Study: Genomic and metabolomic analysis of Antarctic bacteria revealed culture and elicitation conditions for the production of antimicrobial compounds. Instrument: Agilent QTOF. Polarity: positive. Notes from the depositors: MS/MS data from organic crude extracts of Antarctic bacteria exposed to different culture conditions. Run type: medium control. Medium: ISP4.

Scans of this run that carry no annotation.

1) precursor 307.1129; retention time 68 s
- Dominant (above 50% of base peak): 104.094
- Major (20-50%): 73.018 179.042 96.068 204.014 130.004
- Minor (5-20%): 81.061 142.970 133.104 148.024 121.067 71.062 58.065 74.021 215.115 112.963 151.061 53.028 149.071 86.087 123.066 138.931

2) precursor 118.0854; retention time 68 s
- Dominant (above 50% of base peak): 93.059 59.065
- Major (20-50%): 91.043 58.057
- Minor (5-20%): 105.059 77.027 94.032 62.920 90.892 92.038 64.966 103.046 92.010 104.954
- Trace (below 5%): 92.920 104.046 93.019 102.927

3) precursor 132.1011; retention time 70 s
- Dominant (above 50% of base peak): 58.059
- Major (20-50%): 73.022 59.066 60.075
- Minor (5-20%): 107.045 77.032 79.048 107.077
- Trace (below 5%): 52.012 67.034 89.034 52.021

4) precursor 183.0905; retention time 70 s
- Dominant (above 50% of base peak): 155.149 89.031
- Major (20-50%): 70.056 123.071 72.073 58.058 168.087 138.118
- Minor (5-20%): 155.122 127.082 157.114 167.118 154.963 154.872 156.153

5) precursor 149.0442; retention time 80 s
- Dominant (above 50% of base peak): 133.013
- Major (20-50%): 75.025 73.048
- Minor (5-20%): 102.964 134.016 115.003 116.006 131.066 135.064 55.054 104.983 91.053
- Trace (below 5%): 105.015 66.045 74.047 121.074 135.009

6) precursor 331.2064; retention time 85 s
- Dominant (above 50% of base peak): 132.097 57.033 105.068 165.071 163.115
- Major (20-50%): 315.183 215.117 58.068 157.073 237.204 68.002
- Minor (5-20%): 201.111 180.068 189.039
- Trace (below 5%): 243.148

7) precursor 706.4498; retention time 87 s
- Dominant (above 50% of base peak): 706.455
- Trace (below 5%): 560.390

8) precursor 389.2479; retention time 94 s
- Dominant (above 50% of base peak): 132.098 95.061 146.055
- Major (20-50%): 109.065 140.012 180.041
- Minor (5-20%): 147.080 149.124 134.957

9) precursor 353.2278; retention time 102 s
- Dominant (above 50% of base peak): 353.227
- Major (20-50%): 235.111
- Minor (5-20%): 195.088 141.119 196.096 183.115 167.069 85.098 207.135 317.190
- Trace (below 5%): 327.170 335.196 165.077 317.144 215.098 337.206 231.126 152.114 336.216 320.194 291.200 327.912

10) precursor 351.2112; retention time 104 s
- Dominant (above 50% of base peak): 351.214
- Minor (5-20%): 101.058
- Trace (below 5%): 97.065 334.213 321.176 317.193 231.137 223.128 335.236 290.135 319.082 318.206 336.205 253.759 213.088 335.191 169.093

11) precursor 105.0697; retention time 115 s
- Dominant (above 50% of base peak): 77.030 79.045
- Minor (5-20%): 51.014 103.046 78.034
- Trace (below 5%): 79.932 91.045

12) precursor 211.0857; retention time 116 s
- Dominant (above 50% of base peak): 211.083
- Major (20-50%): 169.072 193.073
- Minor (5-20%): 167.053 168.062
- Trace (below 5%): 170.077 157.024 141.047 137.124 108.077 185.067 77.035 63.019 194.071 96.076 115.049 55.051 90.036

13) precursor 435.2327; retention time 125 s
- Dominant (above 50% of base peak): 60.074 419.334 377.253 414.119
- Major (20-50%): 376.251 60.978
- Minor (5-20%): 421.310

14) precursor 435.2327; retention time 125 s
- Dominant (above 50% of base peak): 435.227 59.053
- Major (20-50%): 60.073 376.249
- Minor (5-20%): 325.130 235.121 192.129 189.051 89.053 225.156 85.091 363.293 143.073 135.171 232.092 272.159
- Trace (below 5%): 149.125 94.021 377.177 289.067 242.805

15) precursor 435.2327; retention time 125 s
- Dominant (above 50% of base peak): 59.053 60.048
- Major (20-50%): 60.075 376.244 107.078
- Minor (5-20%): 435.235 108.986 202.110 319.180 225.090 284.827 151.027 302.177 189.119
- Trace (below 5%): 354.118

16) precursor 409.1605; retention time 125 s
- Dominant (above 50% of base peak): 277.179 83.041 335.170
- Major (20-50%): 284.115 179.133 395.240 201.167

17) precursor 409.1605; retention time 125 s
- Dominant (above 50% of base peak): 277.170 205.075 237.105 189.155 133.084 326.254
- Major (20-50%): 354.183 250.182 378.254 267.112 259.160 102.059 369.094
- Minor (5-20%): 289.089 239.064 221.103

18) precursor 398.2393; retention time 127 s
- Dominant (above 50% of base peak): 398.245
- Major (20-50%): 383.209
- Minor (5-20%): 126.125 147.112 382.211 132.044

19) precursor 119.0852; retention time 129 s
- Dominant (above 50% of base peak): 91.052 77.033 119.083 79.053
- Major (20-50%): 65.035 94.037 117.065
- Minor (5-20%): 93.067 105.061 104.058 52.015 102.086 78.043 103.053 95.086 66.041 67.031 115.050 81.032
- Trace (below 5%): 92.059

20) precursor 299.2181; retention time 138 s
- Dominant (above 50% of base peak): 299.219
- Minor (5-20%): 255.200 111.046
- Trace (below 5%): 99.081 209.134 147.118

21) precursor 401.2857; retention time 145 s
- Dominant (above 50% of base peak): 401.288
- Major (20-50%): 55.058

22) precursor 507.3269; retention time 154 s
- Dominant (above 50% of base peak): 102.067 452.314
- Major (20-50%): 171.066 235.115

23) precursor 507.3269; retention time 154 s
- Dominant (above 50% of base peak): 507.333
- Minor (5-20%): 421.222 243.125 199.100 435.232 155.070 156.074 383.190 173.067 205.098 83.012
- Trace (below 5%): 171.064 261.135 382.197 260.120 449.272 230.112 142.069 321.261 465.303 268.263 170.096

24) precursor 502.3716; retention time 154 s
- Dominant (above 50% of base peak): 502.379 485.352
- Major (20-50%): 359.209 486.356 133.088 165.093
- Minor (5-20%): 117.100 336.265 89.066 290.900 487.347 360.204
- Trace (below 5%): 487.016

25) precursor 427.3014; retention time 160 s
- Dominant (above 50% of base peak): 427.305
- Minor (5-20%): 91.042
- Trace (below 5%): 412.317 424.781 273.169

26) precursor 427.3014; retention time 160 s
- Dominant (above 50% of base peak): 427.305
- Major (20-50%): 83.048
- Minor (5-20%): 327.820 239.233 158.016 367.194 91.081
- Trace (below 5%): 158.960 129.055 317.176

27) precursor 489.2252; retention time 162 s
- Dominant (above 50% of base peak): 105.068
- Major (20-50%): 489.222
- Minor (5-20%): 106.068 119.045 77.036 369.164 293.095 289.161 454.869 81.029
- Trace (below 5%): 95.045 225.122 203.103 149.077 128.061 111.042 295.137 471.361 249.118 79.051 105.022

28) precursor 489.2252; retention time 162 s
- Dominant (above 50% of base peak): 105.068
- Minor (5-20%): 106.073 119.045
- Trace (below 5%): 83.048 75.041 129.051 111.039

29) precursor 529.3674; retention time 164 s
- Dominant (above 50% of base peak): 529.370
- Trace (below 5%): 86.096 175.151 56.986 514.407 241.178 515.381 527.651 512.383

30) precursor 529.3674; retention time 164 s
- Dominant (above 50% of base peak): 529.371
- Trace (below 5%): 339.243 165.100 200.063 359.980 369.234 372.231 413.293 363.222 317.293 89.057 423.308 109.096 158.092 388.273 407.281 203.082 59.061
